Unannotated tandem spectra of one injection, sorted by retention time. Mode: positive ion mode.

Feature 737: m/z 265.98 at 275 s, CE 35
234.15/3;249.09/100

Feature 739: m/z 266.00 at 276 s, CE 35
234.14/3;248.55/8;249.15/100

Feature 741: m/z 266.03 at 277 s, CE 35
234.28/3;249.04/100

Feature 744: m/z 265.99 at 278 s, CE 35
234.17/2;249.12/100

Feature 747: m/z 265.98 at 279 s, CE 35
223.90/8;224.98/3;249.08/100

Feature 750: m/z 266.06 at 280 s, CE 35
223.94/19;224.97/7;226.06/4;234.12/2;241.89/4;249.08/100

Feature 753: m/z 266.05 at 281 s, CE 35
223.91/43;224.92/16;225.94/10;241.82/8;242.83/4;243.79/2;248.60/7;249.21/100

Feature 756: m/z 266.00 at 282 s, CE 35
223.92/88;224.96/27;226.00/16;234.22/2;241.81/16;242.84/6;243.74/3;249.03/100

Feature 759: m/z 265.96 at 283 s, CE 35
223.93/100;224.99/30;226.00/16;241.79/19;242.78/6;243.81/4;249.04/82

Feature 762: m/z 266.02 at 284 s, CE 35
223.90/100;224.94/31;225.93/23;241.78/21;242.75/7;243.86/4;249.01/58

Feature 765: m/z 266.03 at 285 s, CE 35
223.94/100;224.96/33;226.05/21;241.77/17;242.82/6;243.87/5;249.15/45

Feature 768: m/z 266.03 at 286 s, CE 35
223.96/100;224.93/35;225.97/20;241.76/19;242.78/6;243.88/4;249.12/33

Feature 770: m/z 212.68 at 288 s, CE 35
166.79/100;171.25/3;172.01/11

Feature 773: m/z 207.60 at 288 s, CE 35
89.02/26;133.06/48;134.07/2;137.02/2;145.03/31;146.18/3;151.06/100;152.08/6
163.20/2;166.80/35;177.12/14;186.22/2;187.15/3;188.94/4;191.16/14

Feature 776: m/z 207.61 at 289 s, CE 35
88.98/21;133.10/51;134.07/3;145.13/30;146.14/2;151.06/100;152.10/5;166.77/40
177.10/15;189.08/6;191.18/12

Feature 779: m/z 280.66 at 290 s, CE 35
239.83/100;257.65/7

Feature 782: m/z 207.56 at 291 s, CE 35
89.08/26;133.14/48;134.19/3;145.12/29;146.15/2;151.04/100;152.04/5;166.27/2
166.92/10;177.03/12;189.16/4;191.07/10

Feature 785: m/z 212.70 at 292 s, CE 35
166.85/100;171.13/3;171.86/11

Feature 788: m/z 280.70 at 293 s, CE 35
239.78/100;257.66/6

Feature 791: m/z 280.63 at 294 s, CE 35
239.83/100;257.55/7

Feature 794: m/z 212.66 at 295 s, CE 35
166.80/100;171.27/4;172.04/10

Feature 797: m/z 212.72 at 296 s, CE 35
166.83/100;171.29/4;171.94/11

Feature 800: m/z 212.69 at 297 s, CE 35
166.84/100;171.27/3;171.89/11

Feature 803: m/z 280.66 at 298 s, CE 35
239.85/100;257.65/6

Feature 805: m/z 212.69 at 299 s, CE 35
166.83/100;171.78/13

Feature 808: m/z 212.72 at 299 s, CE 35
166.81/100;171.78/12

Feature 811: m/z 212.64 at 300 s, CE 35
166.84/100;171.42/5;172.07/8

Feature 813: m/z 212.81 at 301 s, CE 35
166.86/100;171.21/3;171.88/11;200.00/2

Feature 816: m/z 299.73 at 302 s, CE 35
258.87/100;259.94/6;276.57/8

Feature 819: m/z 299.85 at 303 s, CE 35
258.86/100;259.95/11;276.62/8

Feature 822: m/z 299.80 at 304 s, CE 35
258.91/100;259.89/9;276.59/8

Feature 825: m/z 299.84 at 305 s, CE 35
258.86/100;259.93/9;276.61/8

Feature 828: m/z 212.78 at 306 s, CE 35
166.86/100;171.17/3;171.99/11;190.71/5;191.53/6;199.48/2;200.32/2

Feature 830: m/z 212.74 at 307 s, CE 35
166.86/100;170.04/2;171.21/3;171.92/12;190.69/6;191.40/5;192.18/4;199.82/5

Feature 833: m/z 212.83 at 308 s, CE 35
166.84/100;171.11/2;171.95/13;191.19/8;192.28/3;200.15/4

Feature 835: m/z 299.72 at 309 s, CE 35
258.87/100;259.94/5;276.62/8

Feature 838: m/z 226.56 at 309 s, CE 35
183.05/3;183.95/23;184.95/42;185.88/42;201.91/3;203.02/6;204.10/2;205.07/12
206.32/100;209.21/2;214.10/7;215.03/33;223.61/2

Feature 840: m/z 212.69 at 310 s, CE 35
166.84/100;171.73/15;190.67/6;191.51/5;199.78/2;200.38/2

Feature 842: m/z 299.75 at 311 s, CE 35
258.87/100;259.89/7;276.68/7

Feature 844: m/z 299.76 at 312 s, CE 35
258.92/100;259.92/8;276.56/8

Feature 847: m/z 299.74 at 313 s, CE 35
258.88/100;259.87/8;276.61/8

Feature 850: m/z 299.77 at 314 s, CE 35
258.92/100;259.96/8;276.63/7

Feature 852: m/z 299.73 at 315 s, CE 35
258.88/100;259.90/6;276.62/9

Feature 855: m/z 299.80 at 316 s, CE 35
258.93/100;259.99/7;276.57/7

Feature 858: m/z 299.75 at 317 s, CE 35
258.92/100;260.01/7;276.55/8

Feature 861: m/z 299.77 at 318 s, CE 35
258.89/100;260.02/9;276.60/8

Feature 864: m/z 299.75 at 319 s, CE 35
258.87/100;259.91/7;276.59/8

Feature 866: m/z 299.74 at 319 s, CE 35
258.83/100;259.91/8;276.58/9

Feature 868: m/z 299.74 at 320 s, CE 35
258.84/100;259.93/8;276.63/8

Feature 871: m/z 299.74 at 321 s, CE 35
258.84/100;259.95/9;276.65/8

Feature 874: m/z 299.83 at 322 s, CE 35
258.85/100;259.92/9;276.58/8

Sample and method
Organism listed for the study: Lotus japonicus
Mass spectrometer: LTQ-FT (Thermo Fisher Scientific)
Sample: tissue: stem; ecotype: B-129; organism: Lotus japonicus
Dataset: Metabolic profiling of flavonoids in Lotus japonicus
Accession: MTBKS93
